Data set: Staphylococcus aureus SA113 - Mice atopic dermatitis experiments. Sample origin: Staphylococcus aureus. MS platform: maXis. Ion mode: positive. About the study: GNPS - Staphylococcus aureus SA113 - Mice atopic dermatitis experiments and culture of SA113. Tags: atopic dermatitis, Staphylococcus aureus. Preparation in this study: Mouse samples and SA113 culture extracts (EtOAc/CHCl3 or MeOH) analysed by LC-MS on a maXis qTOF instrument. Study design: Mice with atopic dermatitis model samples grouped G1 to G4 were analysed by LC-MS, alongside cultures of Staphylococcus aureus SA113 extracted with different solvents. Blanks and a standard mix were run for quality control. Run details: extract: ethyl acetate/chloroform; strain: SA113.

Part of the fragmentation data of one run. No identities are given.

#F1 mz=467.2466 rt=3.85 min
467.248(100) | 424.261(4) | 423.268(6) | 378.156(4) | 378.088(3) | 298.216(4) | 287.100(3) | 261.075(4) | 256.150(28) | 236.114(3) | 235.120(23) | 222.145(4) | 190.160(4) | 189.147(11) | 189.130(7) | 156.075(4) | 145.125(10) | 116.079(3) | 103.076(3) | 102.099(3) | 101.095(3) | 99.047(3)

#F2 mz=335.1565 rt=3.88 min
335.160(18) | 333.138(5) | 245.092(36) | 202.068(6) | 201.066(100) | 157.079(9) | 117.091(10) | 100.039(4)

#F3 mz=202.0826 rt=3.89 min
202.082(100) | 183.104(8) | 161.097(4) | 143.069(7) | 141.090(9) | 109.100(8)

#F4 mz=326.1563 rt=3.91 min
326.157(16) | 324.181(17) | 309.186(10) | 307.081(8) | 286.304(8) | 284.044(9) | 283.102(7) | 280.163(11) | 265.129(8) | 238.052(10) | 236.092(100) | 218.090(7) | 197.081(7) | 190.084(49) | 181.156(13) | 135.105(51) | 135.055(7) | 131.045(8) | 125.086(7) | 117.095(15) | 115.089(23) | 97.068(8)

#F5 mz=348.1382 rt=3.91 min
346.204(25) | 346.108(44) | 332.107(19) | 306.053(39) | 289.084(39) | 283.084(28) | 236.121(34) | 235.120(36) | 201.075(100) | 187.100(46) | 157.082(94) | 117.084(21) | 96.084(43)

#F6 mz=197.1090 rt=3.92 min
195.152(10) | 195.132(10) | 179.090(11) | 178.149(17) | 174.975(16) | 169.138(12) | 151.012(17) | 149.111(100) | 149.086(14) | 139.082(20) | 136.053(14) | 124.096(11) | 123.092(47) | 122.083(14) | 109.103(20) | 104.045(13)

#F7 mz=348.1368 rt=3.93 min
346.196(100) | 346.169(59) | 330.183(81) | 311.236(100) | 304.221(80) | 273.144(66) | 233.135(60) | 230.101(74) | 215.093(81) | 214.148(67) | 213.152(70) | 213.138(63) | 205.141(61) | 202.103(79) | 202.088(67) | 191.167(80) | 171.130(79) | 171.065(77) | 165.127(76) | 158.079(79) | 157.086(99) | 155.106(60)

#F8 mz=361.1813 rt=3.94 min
361.184(39) | 317.197(18) | 287.125(5) | 283.037(4) | 279.103(8) | 259.167(8) | 248.115(5) | 241.184(7) | 236.119(8) | 235.752(5) | 235.120(100) | 235.087(5) | 208.118(4) | 207.120(6) | 191.123(7) | 181.049(18) | 173.974(4) | 169.086(8) | 167.141(6) | 162.111(5) | 148.990(5) | 144.065(7)

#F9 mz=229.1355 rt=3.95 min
229.139(100) | 213.087(5) | 212.168(10) | 211.120(20) | 211.080(11) | 210.160(6) | 207.089(9) | 171.117(6) | 148.077(7) | 139.076(8) | 106.071(5) | 83.047(7)

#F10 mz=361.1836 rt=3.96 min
318.164(18) | 317.216(40) | 317.205(31) | 317.110(18) | 302.161(22) | 300.126(16) | 289.204(18) | 289.099(26) | 283.195(14) | 283.097(25) | 263.097(15) | 247.131(22) | 245.124(17) | 236.132(26) | 235.120(100) | 213.153(24) | 191.160(19) | 187.024(14) | 179.067(15) | 169.089(18) | 169.075(17) | 111.083(18)

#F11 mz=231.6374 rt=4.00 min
230.127(11) | 229.118(11) | 213.138(10) | 189.074(7) | 177.045(13) | 175.097(16) | 171.067(12) | 159.027(11) | 158.117(100) | 158.089(10) | 153.086(12) | 149.123(13) | 145.033(7) | 139.119(11) | 137.102(13) | 133.024(9) | 121.087(70) | 115.061(17) | 106.996(13) | 103.073(17) | 94.069(14) | 89.057(31)

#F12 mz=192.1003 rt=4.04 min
192.102(100) | 173.149(2) | 117.092(1) | 116.118(1) | 115.112(11) | 106.075(1) | 105.070(14) | 103.078(1)

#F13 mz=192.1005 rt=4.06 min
192.102(100) | 173.160(1) | 156.143(1) | 117.087(1) | 116.116(3) | 115.112(16) | 115.078(1) | 110.061(1) | 106.073(2) | 105.070(14) | 103.050(1) | 100.074(1) | 98.103(1) | 88.032(1)

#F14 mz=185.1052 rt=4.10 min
185.108(100) | 181.128(5) | 170.081(2) | 167.142(1) | 163.115(15) | 130.066(1) | 127.092(1) | 117.002(2) | 107.049(2) | 106.979(1)

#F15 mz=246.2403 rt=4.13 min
246.244(100) | 229.140(3) | 223.091(4) | 214.104(3) | 203.137(4) | 202.227(4) | 199.097(4) | 188.127(3) | 159.044(5) | 157.060(3) | 156.963(21) | 156.100(16) | 154.968(14) | 135.067(5) | 126.092(4) | 120.076(4) | 112.037(2) | 101.055(4)

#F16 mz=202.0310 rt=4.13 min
202.032(100) | 200.160(11) | 189.112(15) | 185.142(15) | 184.103(12) | 155.111(10) | 101.061(14) | 87.050(13)

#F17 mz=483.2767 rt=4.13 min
483.279(100) | 464.157(11) | 389.133(12) | 373.191(11) | 354.188(23) | 299.079(10) | 290.121(13) | 287.135(11) | 279.181(13) | 278.146(13) | 261.098(12) | 252.113(12) | 251.141(12) | 250.120(13) | 227.126(57) | 223.081(15) | 213.153(10) | 211.128(12) | 189.143(28) | 177.092(13) | 164.030(11) | 153.931(16)

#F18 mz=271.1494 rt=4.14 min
271.151(100) | 255.195(6) | 253.180(6) | 246.006(6) | 245.135(8) | 245.100(4) | 242.140(5) | 242.059(5) | 228.131(4) | 225.157(3) | 225.111(7) | 215.069(4) | 211.982(8) | 193.101(9) | 192.104(5) | 183.147(6) | 179.211(6) | 173.016(4) | 163.084(7) | 157.062(5) | 156.073(4) | 154.083(4)

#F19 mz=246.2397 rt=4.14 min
237.098(45) | 230.089(54) | 229.130(47) | 228.232(69) | 209.151(32) | 157.065(35) | 156.964(34) | 156.100(100) | 156.078(38) | 155.002(44) | 154.066(51) | 152.035(30) | 148.068(36) | 112.073(45)

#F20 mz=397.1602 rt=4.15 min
397.164(64) | 395.195(12) | 378.195(7) | 359.211(16) | 311.143(9) | 304.185(10) | 279.104(15) | 278.029(9) | 271.002(8) | 261.149(7) | 249.106(12) | 236.122(14) | 235.120(100) | 227.124(18) | 209.078(8) | 205.169(10) | 205.131(9) | 191.115(8) | 189.095(7) | 156.082(7) | 152.097(7) | 121.062(7)

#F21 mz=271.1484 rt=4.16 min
271.150(100) | 267.077(13) | 255.122(8) | 254.195(10) | 253.146(7) | 253.060(10) | 253.012(10) | 251.099(10) | 243.082(9) | 243.064(9) | 235.153(7) | 234.234(7) | 215.071(9) | 211.142(8) | 209.070(11) | 194.100(9) | 187.077(7) | 179.101(9) | 171.036(8) | 165.959(16) | 137.091(8) | 111.085(8)

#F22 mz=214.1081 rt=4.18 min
214.112(100) | 199.084(3) | 197.130(9) | 196.149(6) | 195.140(7) | 184.234(3) | 184.047(6) | 174.983(7) | 173.092(3) | 169.091(5) | 161.132(11) | 157.073(6) | 134.045(7) | 125.134(6) | 123.090(6) | 123.083(4) | 97.066(8) | 85.066(9)

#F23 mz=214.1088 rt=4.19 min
214.108(100) | 197.146(2) | 195.097(5) | 186.091(7) | 185.141(5) | 161.133(5) | 159.063(1) | 153.056(6) | 135.048(2) | 132.899(3) | 125.101(6) | 99.860(4) | 97.093(4)

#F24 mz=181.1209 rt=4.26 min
164.109(35) | 153.091(29) | 148.076(26) | 136.091(23) | 123.087(41) | 123.046(20) | 107.075(31) | 105.070(100) | 105.034(23) | 93.068(24)

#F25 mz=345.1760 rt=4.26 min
343.238(33) | 329.184(25) | 329.068(25) | 321.036(30) | 305.101(33) | 285.113(25) | 285.067(24) | 280.201(35) | 261.123(100) | 254.162(27) | 249.135(26) | 246.190(28) | 238.060(25) | 235.016(28) | 209.134(51) | 186.074(34) | 185.114(35) | 183.022(28) | 168.092(26) | 155.082(30) | 153.097(35) | 136.080(42)

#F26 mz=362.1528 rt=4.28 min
362.154(100) | 360.288(7) | 360.225(6) | 346.192(5) | 345.169(8) | 342.257(6) | 328.178(5) | 318.204(5) | 316.171(6) | 305.087(6) | 303.139(7) | 302.194(5) | 301.036(5) | 286.139(8) | 251.145(5) | 242.157(5) | 232.159(6) | 227.124(6) | 211.091(4) | 207.135(4) | 197.114(6) | 192.096(7)

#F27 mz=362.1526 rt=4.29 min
362.155(100) | 360.214(3) | 345.174(3) | 303.126(4) | 275.144(3) | 272.112(4) | 257.218(3) | 247.104(5) | 246.158(3) | 245.108(3) | 237.067(4) | 221.122(3) | 209.090(4) | 195.131(4) | 189.156(3) | 164.104(4) | 156.981(3) | 141.167(3) | 117.093(7) | 116.064(4) | 112.083(4) | 85.026(4)

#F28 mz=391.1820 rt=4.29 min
391.187(100) | 389.262(16) | 389.172(10) | 370.148(13) | 349.062(8) | 343.204(11) | 315.144(10) | 315.107(17) | 312.166(8) | 303.149(15) | 271.156(16) | 269.128(7) | 261.138(14) | 260.200(7) | 246.149(14) | 245.125(30) | 230.109(8) | 227.039(9) | 215.994(10) | 200.085(11) | 183.077(10) | 168.106(16)

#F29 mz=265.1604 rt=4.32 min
249.126(19) | 248.196(90) | 237.103(26) | 211.095(24) | 210.113(20) | 209.124(26) | 209.103(18) | 205.144(28) | 205.087(22) | 193.093(33) | 189.149(19) | 178.096(17) | 166.086(21) | 145.122(45) | 135.102(22) | 131.050(18) | 118.121(17) | 117.097(27) | 110.058(21) | 103.038(100) | 100.078(20) | 87.032(21)

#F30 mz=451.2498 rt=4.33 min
451.252(86) | 409.274(12) | 407.266(53) | 407.222(32) | 380.280(15) | 336.153(15) | 318.165(16) | 297.062(14) | 293.109(23) | 283.104(19) | 280.115(20) | 279.109(27) | 270.168(13) | 267.111(16) | 241.115(20) | 235.118(100) | 228.128(16) | 227.130(13) | 223.093(26) | 211.138(15) | 173.148(28) | 115.111(23)

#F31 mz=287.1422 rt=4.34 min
287.146(100) | 285.178(5) | 271.191(3) | 271.162(5) | 257.110(8) | 244.927(3) | 233.060(6) | 232.081(5) | 231.083(8) | 227.127(3) | 215.177(6) | 205.030(5) | 202.042(4) | 183.060(5) | 180.076(6) | 169.090(7) | 94.062(8) | 91.031(8)

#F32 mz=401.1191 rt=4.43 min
401.124(100) | 399.243(6) | 365.224(8) | 357.129(8) | 357.079(5) | 286.049(5) | 283.176(6) | 273.144(6) | 266.122(5) | 262.110(5) | 257.073(5) | 256.071(21) | 255.067(84) | 243.169(5) | 237.040(10) | 231.104(7) | 227.124(5) | 217.127(5) | 195.116(7) | 193.091(10) | 181.059(7) | 117.053(6)

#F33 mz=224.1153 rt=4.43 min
200.969(74) | 181.127(80) | 179.144(65) | 178.136(100) | 165.129(66) | 137.052(57) | 123.039(54) | 108.992(22) | 105.076(80)

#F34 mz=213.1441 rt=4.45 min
213.147(100) | 211.085(17) | 198.079(4) | 195.139(2) | 195.107(4) | 194.082(21) | 193.081(6) | 181.127(3) | 170.076(7) | 169.861(1) | 169.082(4) | 167.066(4) | 139.110(4) | 113.060(3)

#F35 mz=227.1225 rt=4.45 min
227.125(100) | 214.105(2) | 211.146(3) | 211.122(2) | 211.088(2) | 209.173(2) | 206.079(2) | 204.959(2) | 202.970(2) | 191.100(2) | 172.992(1) | 169.063(3) | 163.102(5) | 159.096(2) | 144.045(3) | 127.076(3)

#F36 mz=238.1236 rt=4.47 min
238.124(100) | 223.102(8) | 206.083(6) | 204.143(4) | 194.059(7) | 191.126(6) | 180.132(6) | 179.086(3) | 177.084(9) | 162.970(5) | 161.057(7) | 105.032(9)

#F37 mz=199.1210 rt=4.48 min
199.123(100) | 184.039(2) | 183.087(1) | 181.158(3) | 181.124(2) | 174.970(2) | 170.129(2) | 165.089(2) | 155.105(3) | 135.079(3) | 122.063(1) | 121.076(2) | 109.107(2) | 108.067(3) | 84.088(2)

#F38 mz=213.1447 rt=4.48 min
213.146(100) | 197.079(4) | 194.139(3) | 194.081(17) | 181.133(6) | 169.081(3) | 155.103(7) | 153.060(6) | 147.990(5) | 113.058(6)

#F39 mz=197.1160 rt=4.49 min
197.119(100) | 192.987(3) | 181.093(2) | 180.148(2) | 180.106(1) | 175.954(2) | 174.974(2) | 172.985(2) | 169.126(2) | 140.084(2) | 139.084(1) | 136.106(1) | 133.947(1) | 125.098(1) | 124.112(2) | 98.050(2)

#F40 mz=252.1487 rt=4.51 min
252.149(100) | 234.177(3) | 216.050(7) | 211.093(6) | 154.985(3) | 137.062(6) | 130.068(5) | 123.091(15) | 122.087(5) | 95.088(3)

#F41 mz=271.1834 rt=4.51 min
258.097(70) | 257.112(48) | 255.146(94) | 253.173(84) | 252.115(55) | 247.226(41) | 235.098(64) | 213.151(94) | 197.155(61) | 186.064(73) | 180.079(44) | 175.072(38) | 157.080(73) | 132.080(49) | 93.074(100)

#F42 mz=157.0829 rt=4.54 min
157.084(100) | 133.971(14) | 116.973(11)

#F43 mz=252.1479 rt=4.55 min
252.149(100) | 250.179(5) | 244.084(5) | 235.089(5) | 234.136(5) | 217.128(5) | 210.082(2) | 196.061(5) | 175.087(4) | 169.058(6) | 130.063(14) | 124.099(5) | 124.058(8) | 123.095(25) | 115.120(4)

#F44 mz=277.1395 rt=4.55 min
277.143(100) | 275.215(8) | 255.069(8) | 253.017(9) | 233.142(11) | 219.030(8) | 217.130(10) | 195.048(10) | 179.112(10) | 175.097(9) | 163.116(12) | 144.042(9) | 143.071(14) | 120.089(15) | 115.072(12) | 109.056(12)

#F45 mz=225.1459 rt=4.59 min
225.147(100) | 209.116(4) | 205.093(5) | 202.978(4) | 200.970(4) | 198.130(3) | 184.986(3) | 183.096(5) | 177.950(5) | 175.150(6) | 168.963(6) | 159.821(3) | 158.944(4) | 105.032(5) | 89.943(2)

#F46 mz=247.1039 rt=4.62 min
247.104(100) | 205.037(7) | 201.146(11) | 194.941(7) | 185.113(8) | 171.097(9) | 163.077(9) | 159.122(8) | 158.117(46) | 142.015(8) | 137.102(7) | 135.101(26) | 95.085(7) | 89.054(12)

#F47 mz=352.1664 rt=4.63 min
352.171(100) | 350.193(7) | 336.146(4) | 335.215(7) | 323.119(3) | 317.220(5) | 307.155(3) | 293.190(4) | 289.101(5) | 255.193(5) | 237.109(3) | 234.079(4) | 228.890(6) | 224.176(7) | 195.107(3) | 193.071(4) | 187.150(4) | 182.064(3) | 171.067(3) | 122.101(4) | 119.046(4) | 101.059(7)

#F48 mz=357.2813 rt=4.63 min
357.286(100) | 355.237(4) | 340.260(8) | 298.239(12) | 294.251(6) | 277.141(7) | 273.987(4) | 273.146(4) | 269.141(4) | 267.033(4) | 254.249(5) | 245.153(5) | 237.123(3) | 221.134(7) | 212.108(4) | 199.142(5) | 185.116(5) | 175.121(11) | 169.080(6) | 158.082(6) | 143.069(4) | 116.074(5)

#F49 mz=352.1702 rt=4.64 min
352.170(100) | 350.223(2) | 350.115(5) | 331.101(3) | 317.000(4) | 307.218(3) | 294.105(4) | 292.170(4) | 287.135(3) | 273.179(2) | 256.104(3) | 251.053(4) | 209.084(3) | 209.013(4) | 204.099(3) | 198.094(2) | 195.118(3) | 177.086(2) | 111.083(3) | 105.078(3) | 96.087(4) | 87.043(4)

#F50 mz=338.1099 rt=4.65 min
338.113(100) | 336.258(4) | 336.188(3) | 332.233(5) | 319.210(5) | 313.209(6) | 313.184(4) | 291.190(6) | 289.174(6) | 277.176(7) | 269.125(6) | 257.121(5) | 253.090(4) | 237.135(5) | 227.085(7) | 211.108(5) | 209.122(6) | 203.149(6) | 197.104(6) | 195.100(2) | 181.064(7) | 179.107(8)

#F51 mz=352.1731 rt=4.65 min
352.173(100) | 350.232(8) | 347.724(5) | 333.169(16) | 320.113(17) | 307.049(11) | 305.132(9) | 304.143(11) | 293.134(7) | 292.244(8) | 276.697(13) | 255.160(8) | 246.082(9) | 217.127(11) | 205.135(11) | 163.131(8) | 151.083(9) | 139.146(12) | 122.057(14) | 110.068(12)

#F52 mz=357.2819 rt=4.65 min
357.287(100) | 355.317(6) | 355.209(12) | 322.217(6) | 314.941(7) | 299.239(12) | 298.235(16) | 297.244(7) | 274.174(7) | 267.176(11) | 250.135(9) | 243.986(5) | 239.083(13) | 231.110(9) | 211.093(7) | 185.182(7) | 176.122(7) | 167.106(8) | 160.107(8) | 158.092(9) | 141.070(7) | 116.076(8)

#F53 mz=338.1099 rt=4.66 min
338.114(100) | 336.041(6) | 312.055(3) | 297.185(8) | 235.169(8) | 231.017(9) | 205.092(11) | 193.994(10) | 181.081(8) | 179.105(11) | 123.081(10)

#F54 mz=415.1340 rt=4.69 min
415.139(69) | 413.204(4) | 413.166(5) | 394.171(4) | 356.090(4) | 353.246(4) | 327.114(4) | 297.178(5) | 295.140(4) | 256.052(6) | 255.066(100) | 249.145(4) | 227.072(6) | 219.101(4) | 149.100(4)

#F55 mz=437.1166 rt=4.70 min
437.123(100) | 435.290(10) | 435.209(10) | 435.068(12) | 389.981(11) | 377.177(10) | 359.158(12) | 331.174(13) | 309.127(16) | 304.166(10) | 281.141(11) | 279.933(13) | 275.096(18) | 267.151(15) | 257.075(20) | 246.090(10) | 241.131(10) | 235.056(13) | 191.116(14) | 156.101(22) | 143.073(13) | 139.010(15)

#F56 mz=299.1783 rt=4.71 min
297.202(100) | 297.136(66) | 287.112(76) | 282.167(75) | 279.160(57) | 257.254(54) | 255.212(63) | 254.146(58) | 242.045(66) | 239.242(82) | 239.112(48) | 193.089(51) | 180.992(22) | 171.134(80) | 138.127(82) | 130.064(78) | 117.075(53) | 110.009(58)

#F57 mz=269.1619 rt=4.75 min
269.165(100) | 267.253(7) | 251.204(11) | 229.221(12) | 226.073(5) | 211.135(5) | 209.156(4) | 209.081(24) | 207.063(9) | 201.070(10) | 193.103(11) | 192.126(9) | 192.100(14) | 179.086(5) | 134.102(5) | 125.089(7) | 123.116(9) | 122.098(11) | 121.091(14) | 106.076(6) | 105.067(26) | 98.069(9)

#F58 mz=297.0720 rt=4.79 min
295.157(31) | 295.135(28) | 282.052(100) | 281.997(26) | 281.039(25) | 280.189(24) | 277.212(22) | 257.235(19) | 257.050(39) | 253.053(23) | 251.080(31) | 247.085(37) | 237.112(27) | 236.974(26) | 236.125(36) | 235.208(24) | 223.182(31) | 201.154(22) | 177.125(21) | 175.033(24) | 173.094(20) | 107.079(35)

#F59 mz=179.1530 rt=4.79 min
179.155(100) | 123.087(15) | 123.005(10) | 117.091(7) | 109.103(10) | 103.076(8)

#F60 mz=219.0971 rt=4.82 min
219.098(100) | 204.113(15) | 201.195(13) | 201.100(12) | 173.123(14) | 163.082(14) | 153.077(18) | 145.130(18) | 121.099(14) | 103.039(16)
